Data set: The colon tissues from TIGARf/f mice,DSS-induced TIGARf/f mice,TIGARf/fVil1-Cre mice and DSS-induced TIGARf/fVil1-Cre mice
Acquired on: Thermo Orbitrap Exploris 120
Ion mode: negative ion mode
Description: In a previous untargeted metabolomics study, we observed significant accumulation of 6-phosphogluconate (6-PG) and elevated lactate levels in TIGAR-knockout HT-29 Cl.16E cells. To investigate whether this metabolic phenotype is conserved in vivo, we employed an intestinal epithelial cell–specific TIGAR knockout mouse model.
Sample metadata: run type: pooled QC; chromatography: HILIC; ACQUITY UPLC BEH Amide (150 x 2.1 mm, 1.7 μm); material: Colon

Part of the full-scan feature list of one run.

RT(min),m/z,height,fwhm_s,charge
1.19,204.9245,3.4e4,8,-
1.19,335.2592,3.3e4,3,-
1.20,255.0664,1.6e5,2,-
1.20,337.0389,7.6e4,3,-
1.20,339.2317,7.2e4,12,-
1.20,343.1578,6.6e4,2,-
1.20,327.1800,6.4e4,9,-
1.20,209.0457,3.3e4,41,-
1.21,154.0510,1.7e5,2,-
1.21,172.0404,1.7e5,3,-
1.21,259.0725,1.7e5,3,-
1.21,369.3367,1.3e5,4,-
1.21,337.3112,8.8e4,14,-
1.21,313.1646,3.7e4,21,-
1.21,256.9612,3.5e4,8,-
1.21,169.0506,2.2e4,10,-
1.22,298.0358,2.6e5,2,-
1.22,331.1892,2.5e5,2,-
1.22,305.0231,2.4e5,9,1
1.22,379.2460,2.4e5,3,-
1.22,285.0994,1.5e5,3,-
1.22,217.0168,1.1e5,2,-
1.22,343.2272,7.9e4,2,-
1.22,295.1218,5.6e4,3,-
1.22,276.9443,4.5e4,7,-
1.22,191.0713,4.0e4,2,-
1.22,314.9280,3.2e4,7,-
1.22,358.9456,2.5e4,4,-
1.23,275.1687,1.1e5,5,-
1.23,317.2121,8.5e4,4,-
1.23,204.9810,7.7e4,2,-
1.23,257.1544,7.3e4,4,-
1.23,309.2433,6.7e4,5,-
1.23,197.0205,5.7e4,5,-
1.23,369.3002,4.9e4,2,-
1.23,336.9098,2.8e4,7,-
1.24,284.1480,1.8e5,2,-
1.24,283.2279,1.5e5,4,1
1.24,264.1582,1.2e5,4,-
1.24,153.0557,9.6e4,2,-
